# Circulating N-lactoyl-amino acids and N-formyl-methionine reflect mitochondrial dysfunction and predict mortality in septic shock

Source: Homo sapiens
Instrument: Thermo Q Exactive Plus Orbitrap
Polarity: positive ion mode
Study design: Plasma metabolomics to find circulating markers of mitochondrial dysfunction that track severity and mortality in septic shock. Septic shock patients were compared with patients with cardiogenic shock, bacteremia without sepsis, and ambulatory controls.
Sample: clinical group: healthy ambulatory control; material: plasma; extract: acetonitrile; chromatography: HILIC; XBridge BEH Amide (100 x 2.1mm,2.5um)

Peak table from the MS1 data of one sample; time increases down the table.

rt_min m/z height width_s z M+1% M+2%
5.12 83.049 4.5e4 5 - - -
5.14 147.076 3.7e5 15 - - -
5.14 86.060 3.1e5 14 - - -
5.14 129.066 3.0e5 21 - - -
5.14 192.086 2.9e5 8 - - -
5.14 110.071 2.0e5 15 - - -
5.14 218.114 1.4e5 7 - - -
5.14 201.087 1.3e5 6 - - -
5.14 413.095 1.3e5 19 - - -
5.14 126.055 1.1e5 15 - - -
5.14 227.944 1.0e5 9 - - -
5.14 129.054 9.3e4 5 - - -
5.14 103.050 9.1e4 17 - - -
5.14 241.129 9.0e4 6 - - -
5.14 99.044 8.2e4 11 - - -
5.14 218.092 8.2e4 13 - - -
5.14 104.053 7.7e4 13 - - -
5.14 810.599 6.8e4 15 - - -
5.14 98.035 6.4e4 6 - - -
5.14 87.044 6.4e4 8 - - -
5.14 202.957 5.7e4 8 - - -
5.14 126.091 5.2e4 13 - - -
5.14 194.048 3.7e4 5 - - -
5.16 80.948 8.0e5 11 - - -
5.16 96.044 6.5e5 6 - - -
5.16 123.044 5.1e5 10 - - -
5.16 184.072 4.5e5 6 - - -
5.16 435.126 3.9e5 7 - - -
5.16 119.016 3.8e5 9 - - -
5.16 430.171 3.5e5 6 - - -
5.16 130.050 3.3e5 14 - - -
5.16 119.049 3.2e5 8 - - -
5.16 204.087 3.1e5 6 - - -
5.16 111.055 3.0e5 18 - - -
5.16 150.077 3.0e5 7 - - -
5.16 209.065 2.8e5 12 - - -
5.16 82.945 2.4e5 12 - - -
5.16 123.055 2.0e5 8 - - -
5.16 175.071 1.8e5 7 - - -
5.16 239.106 1.8e5 8 - - -
5.16 186.076 1.4e5 5 - - -
5.16 333.144 1.4e5 7 - - -
5.16 203.102 1.3e5 15 - - -
5.16 392.166 1.2e5 9 - - -
5.16 118.065 9.9e4 8 - - -
5.16 386.145 9.0e4 8 - - -
5.16 184.133 8.5e4 7 - - -
5.16 324.990 7.8e4 5 - - -
5.16 196.865 7.6e4 6 - - -
5.16 123.085 7.4e4 14 - - -
5.16 198.862 7.2e4 8 - - -
5.16 115.050 7.1e4 16 - - -
5.16 196.082 6.3e4 6 - - -
5.16 221.092 6.2e4 7 - - -
5.16 115.087 5.8e4 14 - - -
5.16 226.080 4.5e4 6 - - -
5.17 161.092 6.9e5 7 - - -
5.17 150.058 6.3e5 8 - - -
5.17 89.042 4.9e5 8 - - -
5.17 120.081 3.7e5 10 - - -
5.17 151.070 3.5e5 8 1 16 9
5.17 334.093 2.7e5 8 - - -
5.17 97.028 2.4e5 8 - - -
5.17 340.113 2.2e5 8 - - -
5.17 127.039 2.2e5 9 - - -
5.17 598.191 1.9e5 7 - - -
5.17 133.032 1.7e5 9 - - -
5.17 163.060 1.5e5 9 - - -
5.17 133.059 1.5e5 8 - - -
5.17 169.080 1.3e5 8 - - -
5.17 203.114 1.3e5 6 - - -
5.17 137.079 1.1e5 9 - - -
5.17 95.049 1.0e5 9 - - -
5.17 109.029 1.0e5 9 - - -
5.17 429.173 9.6e4 7 - - -
5.17 158.045 9.0e4 6 - - -
5.17 220.082 7.6e4 6 - - -
5.17 786.600 6.8e4 13 - - -
5.17 136.062 5.9e4 16 - - -
5.17 330.118 5.8e4 5 - - -
5.17 129.074 4.7e4 13 - - -
5.19 168.096 3.9e5 9 - - -
5.19 144.065 2.4e5 13 - - -
5.19 246.145 2.3e5 7 - - -
5.19 174.112 2.0e5 8 - - -
5.19 102.045 2.0e5 8 - - -
5.19 361.139 1.7e5 5 - - -
5.19 88.039 1.1e5 7 - - -
5.19 519.101 8.4e4 8 - - -
5.19 185.103 8.4e4 11 - - -
5.19 203.070 6.4e4 7 - - -
5.19 135.080 5.8e4 14 - - -
5.19 145.061 5.3e4 12 - - -
5.19 209.089 5.2e4 5 - - -
5.19 87.055 4.7e4 16 - - -
5.19 172.097 4.2e4 14 - - -
5.21 132.066 9.1e5 6 - - -
5.21 519.220 6.2e5 5 1 26 -
5.21 120.066 6.2e5 9 - - -
5.21 225.046 5.6e5 14 - - -
